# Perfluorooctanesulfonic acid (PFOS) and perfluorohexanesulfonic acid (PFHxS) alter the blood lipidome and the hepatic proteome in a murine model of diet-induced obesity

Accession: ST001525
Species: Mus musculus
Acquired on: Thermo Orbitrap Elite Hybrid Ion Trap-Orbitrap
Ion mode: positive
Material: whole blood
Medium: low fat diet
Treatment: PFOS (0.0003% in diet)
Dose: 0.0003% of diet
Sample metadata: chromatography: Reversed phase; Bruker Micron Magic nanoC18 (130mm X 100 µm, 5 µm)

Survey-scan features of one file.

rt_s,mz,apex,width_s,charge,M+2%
1074,430.888,1.9e4,9,1,76
1208,521.257,1.6e4,13,1,5
1215,476.307,1.5e4,10,1,-
1236,430.888,2.2e4,8,1,83
1251,560.328,3.6e4,15,1,4
1251,565.283,2.7e4,15,1,6
1253,543.301,2.6e4,13,1,4
1261,520.333,2.7e4,11,1,4
1290,604.354,5.6e4,13,1,6
1290,587.327,4.1e4,13,1,5
1292,609.309,3.7e4,10,1,5
1295,430.888,2.0e4,9,1,81
1298,564.359,3.8e4,10,1,4
1298,547.332,1.9e4,12,1,-
1298,569.314,1.5e4,12,1,-
1323,519.139,6.5e4,1508,1,-
1323,462.147,3.2e4,1422,1,19
1326,648.380,6.8e4,15,1,7
1326,631.353,3.6e4,12,1,6
1328,653.335,3.5e4,12,1,6
1331,608.385,3.2e4,12,1,5
1359,692.406,4.3e4,13,1,7
1359,697.361,1.8e4,13,1,8
1359,675.380,1.7e4,13,1,7
1367,652.411,1.6e4,13,1,7
1388,736.432,2.4e4,12,1,11
1455,523.304,2.0e4,17,2,-
1473,545.317,3.1e4,18,2,-
1473,553.830,1.9e4,18,2,-
1477,567.299,2.0e4,13,2,-
1489,567.330,4.0e4,14,2,-
1489,578.321,1.8e4,17,2,-
1492,575.843,3.0e4,14,2,-
1492,589.312,1.9e4,19,2,-
1492,586.834,1.7e4,14,2,-
1507,589.343,4.8e4,18,2,-
1507,597.856,3.6e4,13,2,-
1507,608.847,2.0e4,13,2,-
1507,600.334,2.0e4,16,2,-
1507,606.370,1.7e4,13,2,-
1522,611.356,4.7e4,18,2,-
1522,619.869,3.3e4,18,2,-
1522,622.347,2.0e4,18,2,-
1522,630.860,1.8e4,18,2,-
1538,633.369,3.6e4,16,2,-
1538,641.883,2.8e4,14,2,-
1551,655.382,2.9e4,13,2,-
1551,663.896,2.2e4,13,2,-
1567,677.395,2.0e4,13,2,-
1595,430.888,1.9e4,10,1,84
1673,413.077,2.1e4,18,1,3
1804,523.114,2.5e4,15,1,6
1936,559.131,2.6e4,7,1,19
1965,536.165,6.2e4,758,1,23
1965,611.184,1.7e4,670,1,-
1977,610.184,3.7e4,637,-,-
1979,503.108,5.6e4,663,1,-
1994,467.102,6.3e4,86,1,-
2020,393.298,4.4e4,49,1,-
2031,415.051,7.7e4,35,1,11
2045,360.027,2.7e4,84,-,-
2045,375.155,1.8e4,11,-,-
2049,361.025,2.2e4,84,-,-
2051,359.028,1.3e5,110,-,-
2051,554.175,7.9e4,121,-,-
2053,400.984,8.1e4,146,1,-
2053,463.130,3.2e4,24,1,15
2055,393.014,2.3e4,22,1,8
2057,555.176,2.6e4,122,-,-
2067,412.094,1.8e5,143,-,-
2067,413.091,8.5e4,149,1,-
2071,486.113,2.2e5,131,-,-
2071,487.109,1.2e5,120,1,4
2071,561.110,1.8e4,146,1,25
2083,399.245,1.8e5,79,-,-
2083,504.118,2.2e4,10,1,-
2095,427.186,4.2e5,28,1,1
2095,405.204,1.8e5,44,1,1
2095,449.167,2.3e4,18,1,-
2098,399.245,1.9e5,13,-,-
2100,425.157,1.8e4,12,1,-
2109,415.051,7.1e4,15,1,10
2117,399.244,2.2e5,21,-,-
2120,533.096,2.3e4,13,1,-
2125,427.192,4.5e4,12,1,-
2125,425.157,2.9e4,9,1,-
2132,409.163,8.3e4,9,1,-
2138,561.128,1.8e5,95,-,-
2138,358.067,1.2e5,102,-,-
2160,376.259,6.5e6,21,1,3
2160,398.241,2.5e6,26,1,3
2160,393.286,9.1e4,12,1,1
2160,773.492,4.3e4,12,1,9
2160,751.509,1.6e4,12,1,-
2169,616.175,1.2e5,15,1,5
2179,554.175,5.5e4,26,1,19
2188,519.138,4.2e4,114,1,-
2188,411.122,2.1e4,14,1,-
2189,513.230,7.2e4,10,1,3
2196,409.175,1.6e6,14,1,2
2196,387.193,1.1e6,11,1,2
2197,461.212,1.8e4,14,1,-
2202,453.173,5.9e4,10,1,-
2206,437.193,1.6e5,13,1,2
2206,415.211,3.7e4,9,1,-
2219,506.360,6.1e4,114,-,-
2223,559.131,8.5e5,143,1,34
2226,539.209,5.1e5,15,1,3
2226,534.254,7.3e4,10,1,-
2226,517.227,4.0e4,12,1,-
2231,359.239,3.6e4,12,1,-
2231,489.070,2.0e4,74,1,15
2231,427.118,1.8e4,12,1,-
2234,599.266,2.8e4,9,1,-
2239,524.370,9.1e4,116,1,-
2255,413.074,1.2e5,17,1,10
2256,625.246,5.9e4,10,1,5
2263,554.175,3.3e4,51,-,-
2286,394.162,1.7e4,13,1,-
2295,413.074,3.5e4,11,1,-
2295,760.584,2.7e4,210,1,10
2295,758.568,1.5e4,224,1,-
2298,782.568,2.5e4,219,-,-
2302,352.341,2.2e4,108,-,-
2307,487.093,1.7e5,18,1,15
2317,485.113,1.0e6,81,1,27
2320,463.130,2.0e4,40,1,18
2340,487.093,1.8e5,11,1,16
2350,577.133,5.1e4,11,1,6
2350,421.233,2.1e4,13,1,-
2368,361.234,2.1e4,12,1,-
2368,405.262,2.0e4,11,1,-
2369,411.094,1.5e6,15,1,22
2369,389.112,3.7e4,12,1,14
2406,544.339,1.8e4,55,1,4
2414,469.081,6.0e4,45,1,14
2426,561.110,1.2e5,10,1,17
2433,418.995,2.0e4,204,1,-
2433,760.199,1.6e4,143,1,-
2464,463.131,5.1e4,9,1,14
2464,405.222,1.9e4,19,1,-
2464,505.086,1.6e4,23,-,-
2469,355.070,1.2e7,38,-,-
2469,357.068,2.8e6,38,-,-
2469,485.113,1.5e6,11,1,23
2469,431.087,1.2e6,19,1,5
2469,445.120,9.1e5,14,1,19
2469,373.099,3.8e5,31,-,-
2469,359.028,2.5e5,14,-,-
2469,475.003,1.2e5,140,-,-
2469,504.108,9.9e4,34,-,-
2469,889.232,7.5e4,12,1,68
2469,490.055,5.5e4,112,-,-
2469,360.027,4.3e4,14,-,-
2469,374.097,4.0e4,31,1,6
2469,361.024,2.9e4,14,1,7
2469,635.128,2.6e4,55,1,27
2477,352.341,9.5e4,41,1,1
2477,519.138,6.6e4,34,1,19
2501,637.304,3.6e4,12,1,6
2501,581.241,1.6e4,12,1,-
2515,357.068,1.9e6,15,-,-
2515,447.117,7.4e4,17,1,-
2518,633.149,1.5e5,39,1,25
2518,446.121,1.4e5,39,-,-
2518,469.313,6.1e4,9,1,-
2531,425.288,2.9e4,14,-,-
2531,577.125,2.8e4,42,1,26
2531,593.156,1.5e4,14,1,25
2534,352.341,9.9e4,26,1,1
2534,537.534,3.6e4,26,-,-
2534,373.103,1.9e4,37,-,-
2553,559.131,3.8e5,23,1,21
2555,374.097,4.2e4,35,1,4
2571,352.340,2.6e5,34,1,1
2571,815.213,4.4e4,39,1,-
2571,639.627,1.8e4,31,1,9
2575,537.535,1.4e5,28,1,5
2575,707.167,2.7e4,38,-,-
2584,504.108,1.3e5,35,-,-
2587,543.099,6.3e4,23,1,20
2587,469.081,5.9e4,23,1,14
2587,709.147,5.0e4,24,1,36
2587,447.100,1.6e4,35,1,20
2594,593.156,3.2e4,38,1,27
2594,628.193,3.0e4,34,1,26
2622,521.117,2.9e4,36,1,23
2626,543.099,4.4e4,33,-,-
2637,633.150,6.8e5,59,1,32
2637,352.340,1.8e5,46,1,1
2637,628.193,3.4e4,51,1,-
2663,355.070,1.3e7,60,1,23
2663,373.098,3.7e5,26,-,-
2663,359.063,1.1e5,47,1,2
2663,374.097,4.5e4,26,1,3
2665,593.156,5.4e4,43,1,23
2665,578.126,3.2e4,51,1,21
2690,469.117,1.5e4,25,1,-
2707,684.202,7.1e5,72,1,37
2707,689.157,4.8e5,67,1,33
